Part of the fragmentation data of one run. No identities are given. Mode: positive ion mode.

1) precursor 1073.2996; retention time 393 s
[163.041 3227]; [164.040 285]; [177.055 1798]; [181.050 1471]; [195.066 2120]; [196.069 290]; [197.078 359]; [247.067 241]; [325.094 531]; [357.095 7821]; [358.102 1422]; [359.108 346]; [375.106 9999]; [376.111 2223]; [377.119 779]; [377.168 496]; [378.112 226]; [537.164 604]; [538.159 314]; [539.186 260]

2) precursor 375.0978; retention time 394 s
[93.071 275]; [105.068 265]; [107.053 234]; [121.065 991]; [123.042 286]; [133.067 225]; [135.046 420]; [145.028 481]; [149.059 2612]; [150.064 597]; [159.043 312]; [163.039 9999]; [164.044 813]; [175.039 477]; [177.055 3503]; [178.056 509]; [179.072 376]; [181.053 1034]; [247.073 310]; [265.086 227]; [293.085 402]; [311.093 262]

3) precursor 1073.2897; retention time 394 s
[163.038 3330]; [164.044 350]; [177.054 1606]; [181.050 1468]; [195.066 1676]; [197.080 252]; [325.085 244]; [325.123 289]; [357.096 9140]; [358.102 1405]; [359.108 594]; [375.106 9999]; [376.111 2290]; [377.123 992]; [519.177 247]; [537.152 705]; [539.176 233]

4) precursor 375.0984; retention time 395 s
[81.068 565]; [93.069 327]; [107.046 273]; [121.065 1410]; [135.045 546]; [135.084 294]; [149.060 3296]; [150.062 519]; [159.043 431]; [163.038 9999]; [164.044 655]; [167.073 249]; [175.040 452]; [177.055 4008]; [178.058 463]; [179.067 388]; [181.051 1448]; [195.059 407]; [197.077 410]; [235.052 284]; [293.077 348]; [311.088 316]

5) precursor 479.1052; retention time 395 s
[73.031 453]; [85.030 1052]; [86.038 439]; [97.030 550]; [127.042 411]; [165.090 578]; [169.143 453]; [317.064 9999]; [318.072 1518]; [319.072 648]; [319.126 341]; [323.137 341]

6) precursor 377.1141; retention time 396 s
[81.069 507]; [117.031 244]; [121.066 755]; [122.066 391]; [133.066 575]; [135.042 473]; [145.024 323]; [149.059 1976]; [150.061 454]; [151.074 830]; [161.060 687]; [162.066 319]; [163.040 9999]; [164.041 1318]; [175.040 466]; [177.055 2949]; [178.059 421]; [179.074 676]; [181.049 1232]; [195.063 372]; [197.078 530]; [247.063 327]

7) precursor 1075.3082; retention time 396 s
[163.038 4980]; [177.056 1594]; [178.061 413]; [179.067 759]; [181.050 2330]; [182.057 400]; [195.064 2295]; [197.078 2106]; [325.091 795]; [341.131 831]; [357.097 8188]; [358.098 2213]; [359.107 1656]; [360.123 674]; [375.106 9999]; [376.108 2856]; [377.122 5820]; [378.123 974]; [521.177 364]; [537.154 709]; [539.175 1612]; [540.185 629]

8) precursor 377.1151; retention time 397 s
[81.074 497]; [106.074 357]; [121.065 655]; [133.061 687]; [135.078 424]; [145.027 348]; [149.062 1477]; [150.063 524]; [151.075 1093]; [159.052 452]; [161.059 1075]; [163.039 9999]; [164.045 2024]; [167.065 777]; [177.055 1883]; [179.070 2308]; [181.048 2010]; [182.053 610]; [196.068 330]; [197.080 768]; [197.108 488]; [339.094 339]

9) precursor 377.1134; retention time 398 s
[81.071 1193]; [109.069 545]; [117.068 390]; [121.063 1044]; [133.064 1290]; [149.057 1921]; [150.063 361]; [151.076 1388]; [161.058 1462]; [163.040 9999]; [164.043 1278]; [175.039 522]; [177.054 2030]; [178.059 367]; [179.069 3320]; [181.049 2610]; [182.049 401]; [195.067 395]; [196.084 304]; [197.083 723]; [198.100 384]; [247.074 315]

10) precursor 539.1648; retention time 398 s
[81.073 215]; [85.028 409]; [99.010 296]; [133.068 437]; [145.053 493]; [151.074 1719]; [161.060 1587]; [163.039 3715]; [164.041 369]; [169.089 343]; [177.057 566]; [179.070 9999]; [180.074 1008]; [181.049 5434]; [182.052 799]; [195.061 275]; [196.063 249]; [197.080 5605]; [198.083 825]; [323.111 228]; [377.122 319]; [381.168 236]

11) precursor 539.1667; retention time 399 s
[81.068 460]; [85.028 246]; [109.066 424]; [133.066 638]; [135.076 638]; [143.896 261]; [151.074 1478]; [161.058 2178]; [162.061 391]; [163.039 6108]; [164.043 500]; [177.054 1174]; [178.054 235]; [179.071 9999]; [180.073 902]; [181.050 6791]; [182.052 609]; [197.080 7255]; [198.082 1127]; [341.112 301]; [359.108 337]; [377.114 366]

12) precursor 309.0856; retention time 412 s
[83.046 833]; [111.048 823]; [135.042 1255]; [139.103 648]; [145.029 1573]; [146.030 555]; [147.081 576]; [149.094 514]; [163.037 9999]; [164.040 1482]; [165.046 545]; [189.132 720]

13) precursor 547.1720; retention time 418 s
[147.049 2036]; [167.068 823]; [175.042 712]; [179.071 1484]; [193.044 1113]; [207.065 9999]; [208.073 1825]; [213.072 592]; [231.067 772]; [312.696 602]; [317.095 832]; [325.112 1605]; [326.108 622]; [329.107 752]; [344.109 692]; [351.141 682]; [357.141 1233]; [358.129 682]; [370.168 582]; [385.129 1494]; [386.121 582]; [387.071 572]

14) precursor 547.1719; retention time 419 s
[119.066 517]; [147.046 758]; [161.058 492]; [179.068 2158]; [181.048 575]; [193.052 783]; [207.065 9999]; [207.177 625]; [208.069 1492]; [231.062 1700]; [325.108 1866]; [351.112 709]; [353.108 800]; [354.117 958]; [357.070 558]; [357.128 1092]; [357.176 1150]; [358.132 533]; [369.128 1374]; [385.128 1716]; [385.217 525]; [386.211 533]

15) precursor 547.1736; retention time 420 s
[109.025 457]; [147.043 835]; [163.050 404]; [175.040 517]; [179.068 1318]; [181.049 497]; [193.054 576]; [194.052 437]; [207.063 9999]; [208.068 914]; [225.093 603]; [231.064 875]; [309.108 424]; [316.096 477]; [325.106 2292]; [351.114 828]; [353.100 1186]; [355.100 411]; [357.129 2074]; [369.122 1312]; [385.130 2101]; [386.137 610]

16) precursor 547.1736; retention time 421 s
[147.042 610]; [159.087 702]; [163.046 728]; [167.071 846]; [175.041 1456]; [177.054 483]; [179.070 2362]; [193.047 1405]; [207.066 9999]; [208.067 2116]; [231.061 813]; [323.137 567]; [325.107 1634]; [325.174 559]; [326.091 542]; [351.110 508]; [351.157 618]; [353.104 1202]; [357.128 2751]; [369.114 1194]; [370.094 728]; [385.132 1684]

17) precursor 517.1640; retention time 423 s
[85.028 380]; [109.031 281]; [137.064 526]; [145.027 406]; [147.047 395]; [163.038 1124]; [164.034 572]; [177.054 9999]; [178.061 1249]; [179.073 1765]; [180.071 401]; [247.062 375]; [249.069 609]; [287.111 510]; [295.106 307]; [321.092 854]; [327.124 1660]; [328.133 463]; [339.105 755]; [355.123 2280]; [356.113 318]; [499.164 271]

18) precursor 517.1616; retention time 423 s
[137.070 352]; [143.048 274]; [145.029 498]; [147.046 767]; [153.056 329]; [163.040 713]; [177.055 9999]; [177.123 301]; [178.058 1279]; [179.070 1581]; [195.066 315]; [231.060 475]; [247.062 228]; [287.102 260]; [321.094 772]; [327.125 726]; [329.146 247]; [339.104 868]; [355.112 2197]; [356.126 735]; [373.186 269]

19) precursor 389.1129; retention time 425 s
[125.025 1072]; [137.059 1369]; [145.029 919]; [149.062 946]; [177.056 9999]; [178.057 1216]; [195.061 865]; [201.065 1108]; [229.049 676]; [247.060 1343]; [255.097 766]; [257.143 666]; [279.103 919]; [281.115 640]; [297.118 721]; [307.108 1514]; [308.098 612]; [325.105 2018]; [335.095 676]; [337.142 604]; [343.123 1234]; [353.102 1378]

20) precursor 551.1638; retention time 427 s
[125.020 518]; [149.062 1097]; [163.037 737]; [167.069 591]; [177.054 9999]; [178.063 732]; [195.065 3410]; [196.074 655]; [219.065 394]; [247.063 754]; [265.065 583]; [283.098 377]; [325.107 454]; [327.122 304]; [335.088 702]; [339.158 493]; [343.117 523]; [345.115 377]; [353.102 690]; [371.110 2086]; [372.116 501]; [389.127 673]

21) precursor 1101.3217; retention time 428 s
[177.055 8788]; [178.061 474]; [195.063 7338]; [196.071 1138]; [247.055 663]; [265.072 1191]; [322.099 409]; [325.085 397]; [335.083 480]; [339.111 2761]; [340.108 521]; [353.099 853]; [357.112 1167]; [371.109 9999]; [371.238 415]; [372.117 1634]; [389.124 4194]; [390.128 1564]; [497.162 397]; [515.164 829]; [533.168 509]; [551.236 557]

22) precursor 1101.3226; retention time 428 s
[167.069 419]; [177.053 9999]; [178.057 1305]; [179.068 386]; [195.065 6132]; [196.072 991]; [265.067 657]; [327.135 434]; [339.109 2583]; [340.102 1167]; [343.118 343]; [353.107 724]; [357.120 958]; [371.112 6650]; [372.112 1557]; [389.123 5053]; [390.129 919]; [515.154 600]; [533.163 419]; [533.218 476]; [534.162 357]; [551.175 629]

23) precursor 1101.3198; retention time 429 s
[167.071 973]; [177.056 9999]; [178.061 1273]; [195.065 8476]; [196.068 1108]; [247.063 668]; [265.066 1819]; [321.100 545]; [339.109 3061]; [339.170 655]; [340.119 527]; [353.096 1678]; [357.123 912]; [371.108 8476]; [372.112 1445]; [389.124 5703]; [390.124 1776]; [391.118 655]; [515.154 698]; [533.175 674]; [547.154 619]; [551.169 710]

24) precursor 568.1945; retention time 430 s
[145.054 311]; [149.060 1194]; [163.044 278]; [167.092 461]; [175.036 389]; [175.114 316]; [177.055 9999]; [178.057 1227]; [195.065 5952]; [196.070 833]; [196.099 466]; [231.039 289]; [247.055 522]; [265.219 300]; [321.095 272]; [325.098 383]; [339.104 705]; [353.108 316]; [371.107 550]; [371.145 450]; [372.116 305]; [387.251 311]

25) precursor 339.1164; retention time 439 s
[79.055 989]; [91.053 845]; [115.059 612]; [117.067 638]; [119.088 1385]; [121.072 773]; [123.047 1313]; [129.066 881]; [131.050 710]; [145.064 8964]; [146.067 953]; [147.048 756]; [147.082 3813]; [159.041 2167]; [163.076 1600]; [165.093 1304]; [166.046 620]; [175.040 1888]; [177.055 9999]; [178.064 1456]; [249.136 953]; [305.124 1025]

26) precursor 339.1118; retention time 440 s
[91.054 763]; [103.053 653]; [105.070 671]; [115.053 874]; [119.098 598]; [123.042 497]; [131.057 469]; [136.104 478]; [145.064 9999]; [146.067 1242]; [147.081 2281]; [148.079 469]; [159.049 1159]; [163.075 947]; [175.040 1545]; [177.056 7543]; [178.062 1095]; [178.128 488]; [201.103 460]; [223.120 460]; [242.140 552]; [295.140 865]

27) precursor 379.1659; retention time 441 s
[81.068 528]; [92.059 400]; [93.069 504]; [107.047 536]; [121.063 2199]; [147.041 496]; [149.059 9999]; [150.064 1016]; [151.057 416]; [159.041 704]; [167.071 960]; [177.054 6606]; [178.055 736]; [195.067 1800]; [196.062 416]; [215.117 440]

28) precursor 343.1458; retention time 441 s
[79.055 1825]; [91.054 701]; [93.070 4755]; [103.052 944]; [105.072 661]; [109.103 412]; [111.045 649]; [121.103 2837]; [131.050 1898]; [149.061 571]; [149.096 9633]; [150.098 1481]; [159.046 2927]; [160.048 718]; [163.038 492]; [167.114 638]; [175.040 954]; [177.054 9999]; [178.060 1537]; [199.112 384]; [271.082 378]; [297.141 441]

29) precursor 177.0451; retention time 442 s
[77.039 8622]; [78.042 1752]; [79.053 4753]; [81.031 1384]; [89.037 2517]; [91.054 7035]; [93.070 3203]; [94.073 716]; [95.051 1036]; [103.054 9999]; [104.058 1626]; [105.046 1394]; [105.069 4191]; [117.033 2032]; [118.040 1084]; [121.065 3340]; [131.050 5981]; [132.055 1200]; [134.036 1365]; [149.058 1268]; [159.044 1936]; [162.038 862]

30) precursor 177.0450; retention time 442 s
[71.014 769]; [77.038 9999]; [78.040 646]; [79.053 2436]; [81.035 1426]; [89.038 1730]; [91.055 6435]; [92.058 528]; [93.069 3982]; [95.049 1050]; [103.053 7651]; [105.044 1348]; [105.071 4536]; [106.075 471]; [107.050 932]; [117.033 893]; [121.065 3615]; [131.049 3728]; [132.054 1382]; [149.059 1055]; [159.045 1157]; [162.028 556]

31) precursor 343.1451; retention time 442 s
[79.054 1231]; [81.069 363]; [91.053 861]; [93.034 482]; [93.071 4675]; [105.069 606]; [107.052 427]; [107.084 385]; [111.039 423]; [119.113 501]; [121.065 400]; [121.101 3296]; [131.049 1085]; [131.088 494]; [149.097 9999]; [150.100 808]; [159.045 2016]; [160.057 385]; [167.106 823]; [175.043 374]; [177.055 9350]; [178.055 1003]

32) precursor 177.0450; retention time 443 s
[71.012 550]; [77.038 9999]; [78.046 1203]; [79.054 3540]; [89.038 2773]; [91.054 5307]; [93.069 3996]; [94.072 560]; [95.049 560]; [102.049 579]; [103.054 7509]; [104.057 781]; [105.042 1095]; [105.070 5307]; [117.033 1158]; [121.064 2763]; [131.049 5078]; [132.055 1041]; [134.043 633]; [149.060 781]; [159.045 1286]; [162.033 545]

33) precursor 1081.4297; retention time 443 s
[177.054 3098]; [195.066 1857]; [213.080 206]; [343.153 4250]; [344.160 965]; [361.163 8876]; [362.170 2053]; [363.168 350]; [379.174 9999]; [380.177 3003]; [381.177 327]; [523.222 277]; [541.229 876]; [542.210 201]

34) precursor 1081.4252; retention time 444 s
[167.101 246]; [177.056 2505]; [178.056 290]; [195.064 1977]; [196.073 271]; [343.153 3332]; [344.155 669]; [361.165 9706]; [362.165 2483]; [379.175 9999]; [380.178 2328]; [523.216 364]; [541.226 274]

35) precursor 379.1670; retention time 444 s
[79.055 248]; [81.068 665]; [91.052 307]; [93.068 319]; [105.074 497]; [107.079 236]; [121.065 3413]; [149.060 9999]; [150.064 1198]; [159.045 263]; [167.069 903]; [167.106 319]; [168.069 253]; [177.055 5317]; [178.059 787]; [195.067 1317]

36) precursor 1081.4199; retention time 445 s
[177.054 2224]; [195.066 1593]; [196.067 292]; [343.155 4089]; [344.159 759]; [361.166 9242]; [362.166 1918]; [363.173 332]; [379.174 9999]; [380.177 2005]; [381.176 390]; [523.215 214]; [541.228 373]; [542.229 222]

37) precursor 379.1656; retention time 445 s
[77.035 238]; [79.052 206]; [81.071 552]; [93.071 424]; [109.064 227]; [121.065 2817]; [133.065 285]; [149.060 9999]; [150.063 1214]; [159.050 212]; [167.072 1072]; [177.055 6303]; [178.060 366]; [195.063 1391]

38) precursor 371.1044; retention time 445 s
[137.061 1355]; [145.027 1889]; [149.057 406]; [159.045 698]; [175.039 2160]; [177.054 9999]; [178.059 786]; [185.033 440]; [195.066 616]; [201.053 379]; [221.043 400]; [245.163 359]; [247.064 596]; [249.123 379]; [251.102 529]; [279.146 488]; [283.088 529]; [297.112 454]; [299.201 359]; [307.099 908]; [317.074 413]; [325.102 583]

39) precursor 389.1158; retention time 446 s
[121.065 335]; [137.059 268]; [145.027 1178]; [149.060 1271]; [175.039 218]; [177.054 9999]; [178.056 964]; [195.067 629]; [196.062 359]; [247.059 233]; [307.095 242]; [343.111 231]

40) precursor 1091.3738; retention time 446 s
[167.111 430]; [177.054 6157]; [178.058 536]; [195.063 3571]; [196.074 395]; [339.097 587]; [343.150 900]; [361.170 3195]; [362.168 556]; [371.113 5078]; [371.223 430]; [372.116 673]; [373.109 536]; [379.175 3454]; [380.167 673]; [380.218 496]; [389.123 9999]; [390.130 1876]; [391.131 632]; [392.137 445]; [551.177 1319]; [553.186 405]

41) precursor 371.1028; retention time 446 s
[117.031 489]; [131.050 373]; [137.059 1648]; [145.029 1352]; [159.046 574]; [175.039 3601]; [176.049 442]; [177.055 9999]; [178.058 1147]; [195.077 663]; [213.088 389]; [221.036 442]; [231.140 358]; [239.107 658]; [265.089 568]; [279.099 405]; [297.130 373]; [299.190 600]; [307.099 900]; [309.107 526]; [325.115 505]; [343.150 368]

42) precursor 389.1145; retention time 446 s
[121.064 424]; [137.059 383]; [145.030 1088]; [149.058 1368]; [159.041 286]; [175.042 365]; [177.055 9999]; [178.060 880]; [178.097 229]; [195.066 990]; [307.091 279]; [325.101 306]

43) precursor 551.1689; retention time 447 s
[149.062 462]; [177.054 9999]; [178.057 997]; [179.071 1439]; [195.064 3215]; [197.082 657]; [247.059 287]; [339.102 295]; [371.116 633]

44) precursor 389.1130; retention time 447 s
[121.067 303]; [137.059 299]; [145.028 1045]; [149.060 1483]; [159.046 224]; [175.036 311]; [177.054 9999]; [178.058 1220]; [195.067 1161]; [279.099 304]

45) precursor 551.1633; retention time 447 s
[149.060 409]; [177.055 9999]; [178.058 1020]; [179.070 1804]; [195.065 3606]; [196.071 230]; [197.083 829]; [247.058 213]; [339.106 331]; [371.110 838]

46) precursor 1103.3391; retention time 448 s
[177.054 7651]; [178.055 856]; [179.069 767]; [195.065 4287]; [196.071 454]; [197.082 964]; [265.079 473]; [339.116 552]; [341.123 313]; [353.112 318]; [371.115 6298]; [372.108 1666]; [373.125 954]; [389.124 9999]; [390.129 2218]; [391.139 4231]; [392.140 1156]; [503.747 355]; [551.183 627]; [552.184 351]; [553.181 1170]; [554.181 487]

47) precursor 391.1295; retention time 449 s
[89.037 231]; [93.071 211]; [121.065 515]; [131.053 205]; [133.097 216]; [145.028 1640]; [146.031 263]; [149.061 1257]; [150.061 240]; [151.077 392]; [159.062 213]; [160.047 208]; [161.062 316]; [173.052 246]; [177.054 9999]; [178.057 2986]; [179.067 1009]; [195.064 1182]; [196.069 325]; [247.058 360]

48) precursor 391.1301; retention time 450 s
[81.071 321]; [121.063 481]; [132.052 221]; [133.067 287]; [135.077 221]; [137.062 233]; [145.027 983]; [147.047 209]; [149.059 723]; [151.077 290]; [161.061 266]; [175.040 281]; [177.054 9999]; [178.056 2030]; [179.070 648]; [186.065 239]; [195.064 1367]; [196.068 330]; [197.080 218]; [247.058 287]; [371.110 206]

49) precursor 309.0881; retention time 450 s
[79.067 336]; [83.050 274]; [89.040 428]; [108.092 240]; [117.045 471]; [135.046 898]; [145.028 2046]; [146.032 283]; [163.039 9999]; [164.044 1066]

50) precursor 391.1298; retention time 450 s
[81.069 268]; [105.074 280]; [117.034 235]; [121.062 253]; [133.061 417]; [135.086 261]; [137.057 324]; [145.027 876]; [145.056 268]; [146.030 313]; [149.057 1501]; [151.073 369]; [161.059 663]; [175.038 399]; [177.055 9999]; [178.059 2318]; [179.067 958]; [195.061 1398]; [197.089 268]; [239.113 253]; [247.057 253]; [293.090 283]

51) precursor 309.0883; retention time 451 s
[89.041 255]; [107.048 285]; [111.040 285]; [117.038 262]; [135.042 1238]; [145.030 1280]; [163.039 9999]; [164.043 861]; [165.041 521]

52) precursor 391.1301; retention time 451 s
[81.070 462]; [117.044 233]; [121.066 287]; [137.058 637]; [145.027 1498]; [145.066 309]; [146.031 323]; [149.059 587]; [150.056 238]; [151.078 444]; [152.074 287]; [161.060 632]; [177.055 9999]; [178.058 2336]; [179.070 1224]; [195.070 1503]; [196.068 251]; [197.073 529]; [197.115 274]; [278.096 256]; [283.086 247]; [307.117 278]

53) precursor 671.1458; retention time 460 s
[129.055 323]; [147.072 214]; [175.048 423]; [177.054 253]; [178.053 249]; [207.066 9999]; [208.073 1056]; [303.057 1183]; [303.116 327]; [304.071 275]; [305.052 236]; [326.166 214]; [339.106 319]; [351.109 480]; [369.123 1148]; [370.114 341]; [449.335 231]

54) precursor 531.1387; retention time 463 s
[135.154 554]; [139.111 511]; [145.025 755]; [163.037 2048]; [176.152 388]; [177.055 9999]; [178.058 1675]; [297.142 482]; [351.091 489]; [352.174 453]

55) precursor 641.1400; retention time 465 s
[177.056 9999]; [178.058 982]; [195.062 287]; [195.092 319]; [249.138 324]; [303.052 1666]; [304.056 424]; [321.095 435]; [339.103 1061]; [340.097 313]

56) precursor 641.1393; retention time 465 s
[145.028 205]; [177.054 9999]; [178.057 1582]; [195.063 202]; [303.051 1028]; [304.052 280]; [321.098 889]; [322.111 218]; [339.110 1182]; [340.102 238]

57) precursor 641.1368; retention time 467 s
[145.028 418]; [177.055 9999]; [177.122 227]; [178.061 926]; [195.068 355]; [303.051 1343]; [304.052 201]; [321.103 454]; [339.105 1310]; [340.108 203]; [340.138 213]

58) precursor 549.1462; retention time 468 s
[177.057 1415]; [255.064 9999]; [256.065 2190]; [266.130 494]

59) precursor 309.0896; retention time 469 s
[83.049 515]; [117.034 377]; [121.111 217]; [129.056 203]; [135.044 1069]; [145.026 548]; [147.078 246]; [163.040 9999]; [164.047 1260]

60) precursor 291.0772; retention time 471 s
[79.059 470]; [81.036 379]; [105.071 410]; [117.039 523]; [127.065 440]; [135.045 1207]; [145.029 940]; [163.040 9999]; [164.043 1639]; [209.123 395]

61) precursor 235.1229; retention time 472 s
[81.068 910]; [85.064 803]; [91.053 1659]; [105.032 674]; [105.071 1606]; [119.084 953]; [121.099 535]; [131.047 525]; [131.083 1970]; [132.054 1681]; [135.112 792]; [201.123 525]; [217.123 9999]; [218.125 771]

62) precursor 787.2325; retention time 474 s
[163.039 2236]; [291.086 4279]; [292.076 701]; [309.096 9999]; [310.096 1948]; [311.106 402]; [325.078 366]; [325.133 396]; [769.198 438]

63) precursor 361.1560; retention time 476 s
[77.037 481]; [79.058 760]; [91.052 587]; [93.069 1501]; [95.082 481]; [105.065 549]; [121.064 2934]; [121.104 1424]; [149.060 9999]; [150.073 876]; [159.043 1385]; [167.111 664]; [168.074 481]; [177.053 3869]; [178.059 645]; [195.060 799]; [209.128 635]; [345.171 491]

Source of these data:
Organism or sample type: Eremophila cuneifolia
MS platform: micrOTOF-Q II
Preparation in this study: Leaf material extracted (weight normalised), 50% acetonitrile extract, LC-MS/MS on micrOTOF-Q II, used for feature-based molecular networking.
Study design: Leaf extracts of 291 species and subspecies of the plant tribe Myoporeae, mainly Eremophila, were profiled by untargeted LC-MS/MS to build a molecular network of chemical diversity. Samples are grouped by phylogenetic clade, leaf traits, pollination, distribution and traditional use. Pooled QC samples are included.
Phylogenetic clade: h11
Setting: eremean
Material: leaf extract
Study: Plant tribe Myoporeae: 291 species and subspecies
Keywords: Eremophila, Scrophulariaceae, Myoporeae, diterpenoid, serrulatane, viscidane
